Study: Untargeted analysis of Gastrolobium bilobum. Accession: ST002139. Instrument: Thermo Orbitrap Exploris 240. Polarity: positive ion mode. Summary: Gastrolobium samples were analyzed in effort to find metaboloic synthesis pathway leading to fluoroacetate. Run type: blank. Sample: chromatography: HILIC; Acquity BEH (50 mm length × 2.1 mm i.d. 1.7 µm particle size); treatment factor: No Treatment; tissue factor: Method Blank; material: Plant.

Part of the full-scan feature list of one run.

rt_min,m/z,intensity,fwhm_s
0.53,179.1430,8.8e4,2
0.53,176.1391,3.9e4,1
0.53,82.0525,1.6e6,1
0.53,55.0416,1.6e6,1
0.53,60.0444,1.3e6,1
0.53,55.0372,1.2e6,1
0.53,66.0338,6.1e5,1
0.54,60.0444,1.3e6,1
0.54,184.1444,4.6e4,19
0.54,244.2271,4.0e4,5
0.54,166.1069,4.8e4,3
0.54,55.0417,1.6e6,1
0.54,102.1277,8.2e5,1
0.54,108.0681,7.0e5,1
0.54,202.1801,5.3e4,8
0.55,79.0291,8.7e5,3
0.55,117.1021,4.5e4,7
0.55,206.1023,4.4e4,1
0.55,82.0525,1.5e6,1
0.55,79.9897,9.7e4,16
0.55,144.1382,1.1e5,1
0.55,159.0997,4.0e4,1
0.56,225.1961,4.5e4,4
0.56,66.0338,6.7e5,2
0.56,94.0525,4.9e5,8
0.56,314.1612,4.5e4,5
0.56,88.1120,1.0e6,1
0.56,228.2320,5.0e4,2
0.56,204.0889,4.4e4,1
0.56,106.0524,4.1e4,7
0.56,83.0604,1.8e6,1
0.56,100.1120,8.7e5,4
0.56,296.1504,5.1e4,4
0.57,394.3517,7.7e4,1
0.57,60.0444,1.3e6,1
0.57,82.0481,6.1e5,2
0.57,82.0525,1.6e6,1
0.57,66.0338,7.2e5,2
0.57,212.1645,1.2e5,2
0.57,180.9898,4.1e4,3
0.57,88.0756,6.7e5,1
0.57,104.1069,6.8e4,3
0.57,204.0841,4.3e4,3
0.58,64.0157,5.9e5,1
0.58,55.0373,1.1e6,1
0.58,178.0354,3.8e4,7
0.58,55.0416,1.6e6,2
0.58,209.9460,4.8e4,7
0.58,196.1261,4.4e4,2
0.59,88.0757,6.9e5,1
0.59,162.9069,5.5e4,14
0.59,232.1468,4.9e4,3
0.59,88.1120,1.0e6,2
0.59,64.0158,6.0e5,3
0.59,176.1392,3.9e4,3
0.60,80.0369,1.7e6,1
0.60,60.0639,9.9e5,1
0.60,318.1909,8.2e4,2
0.60,493.3486,4.7e4,2
0.60,370.2952,6.5e4,3
0.60,192.1231,6.1e4,3
0.60,88.0756,7.1e5,1
0.60,244.2271,4.2e4,3
0.60,166.0881,4.1e4,1
0.60,159.0997,5.8e4,3
0.60,452.3944,4.4e4,5
0.61,88.0759,6.5e5,1
0.61,102.1276,4.2e5,2
0.61,234.0972,1.1e5,5
0.61,167.0943,9.2e4,12
0.61,66.0338,6.4e5,2
0.61,94.0525,4.4e5,4
0.61,118.1225,4.3e4,5
0.62,55.0416,1.5e6,1
0.62,159.1127,6.9e4,3
0.62,172.9563,4.8e4,6
0.62,339.3450,5.1e4,12
0.62,163.1229,3.8e4,1
0.62,242.0964,4.8e4,13
0.62,412.3897,3.9e4,4
0.63,82.0525,1.6e6,2
0.63,79.0291,9.1e5,4
0.63,108.0681,7.5e5,5
0.63,288.1958,7.0e5,3
0.63,82.0481,6.9e5,3
0.63,120.0555,1.5e5,17
0.63,105.0422,5.5e4,13
0.63,278.0670,5.1e4,3
0.63,438.2274,5.4e5,2
0.63,170.1539,4.8e5,2
0.63,424.3631,5.6e4,13
0.63,217.1045,4.7e4,2
0.63,83.0604,1.8e6,1
0.63,102.1276,6.7e5,2
0.63,197.1729,5.7e4,2
0.63,151.0965,4.9e4,1
0.63,290.2113,3.9e4,2
0.64,98.0964,4.8e4,5
0.64,55.0417,1.6e6,1
0.64,433.2413,4.3e4,3
0.64,225.1960,4.2e4,2
0.64,82.0525,1.6e6,1
0.64,88.1120,1.3e6,2
0.64,66.0338,7.2e5,4
0.64,168.1383,4.1e4,1
0.64,244.2271,4.0e4,1
0.64,195.1105,3.9e4,2
0.64,124.0868,1.4e6,3
0.64,196.1696,3.9e5,2
0.64,232.1467,3.8e4,1
0.65,64.0158,6.2e5,2
0.65,181.9882,4.0e4,3
0.65,378.2034,3.7e4,3
0.65,590.3997,5.4e4,5
0.65,80.0369,1.9e6,1
0.65,88.1120,1.5e6,1
0.65,82.0525,1.4e6,1
0.65,55.0372,1.0e6,1
0.65,60.0640,9.1e5,1
0.66,434.7796,4.8e4,1
0.66,257.2335,3.9e4,2
0.66,178.8809,5.8e4,2
0.66,227.0340,5.4e4,1
0.66,55.0416,1.5e6,1
0.67,88.1120,1.0e6,1
0.67,200.2373,4.9e4,13
0.67,156.1383,1.9e5,2
0.67,289.1771,5.5e4,5
0.67,108.0681,6.8e5,2
0.67,195.1855,3.9e4,3
0.68,94.0525,4.7e5,1
0.68,82.0525,1.6e6,2
0.68,84.0637,1.3e5,4
0.68,95.0624,4.5e4,3
0.68,196.1260,4.0e4,2
0.68,102.1276,7.7e5,4
0.68,64.0158,6.4e5,1
0.68,408.3681,6.4e4,21
0.68,166.1066,5.0e4,3
0.68,144.1131,4.6e4,8
0.69,55.0372,9.6e5,1
0.69,88.0756,7.0e5,3
0.69,114.1276,3.9e4,1
0.69,169.1699,3.7e4,5
0.69,79.0291,8.6e5,3
0.69,272.1856,6.3e4,2
0.69,126.1364,4.6e4,14
0.69,60.0556,6.6e5,3
0.69,94.0525,4.7e5,1
0.69,111.0916,1.8e5,22
0.69,172.9563,3.8e4,5
0.69,410.3735,4.1e4,3
0.69,258.2790,3.8e4,2
0.70,64.0158,6.4e5,1
0.70,227.0340,3.7e4,1
0.70,102.1276,6.4e5,1
0.70,180.9896,3.9e4,2
0.70,88.0759,6.4e5,1
0.71,247.1665,4.7e4,5
0.71,262.1801,1.0e5,9
0.71,264.1957,9.0e4,4
0.71,254.1399,7.8e4,4
0.71,482.4048,6.5e4,19
0.71,493.3490,5.3e4,4
0.71,195.1105,4.1e4,3
0.71,55.0416,1.7e6,1
0.71,401.2068,5.3e4,3
0.71,198.1278,4.2e4,3
0.72,94.0525,4.8e5,4
0.72,227.0266,5.4e4,2
0.72,89.0790,4.6e4,9
0.72,208.9182,3.8e4,4
0.72,380.3370,7.4e4,8
0.72,64.0158,6.2e5,2
0.72,399.2506,4.4e4,3
0.73,308.1912,4.8e4,5
0.73,318.3002,4.7e4,9
0.73,80.0369,2.2e6,1
0.73,82.0525,1.5e6,3
0.73,55.0416,1.5e6,1
0.73,79.0291,8.7e5,2
0.73,108.0681,7.8e5,5
0.73,289.1991,1.1e5,2
0.73,104.1069,8.3e4,2
0.73,197.0645,1.6e5,4
0.73,179.0636,6.0e4,4
0.73,289.2373,4.8e4,15
0.73,156.1018,4.4e4,3
0.73,232.1695,4.3e4,7
0.73,100.1120,8.8e5,8
0.73,61.0477,4.7e4,4
0.73,153.1386,4.1e4,5
0.74,60.0637,1.0e6,1
0.74,227.0352,4.0e4,3
0.74,124.0868,1.1e6,3
0.74,88.1120,5.9e5,0
0.74,55.0416,1.6e6,1
0.74,60.0444,1.4e6,2
0.74,66.0338,6.8e5,7
0.74,209.9460,4.2e4,5
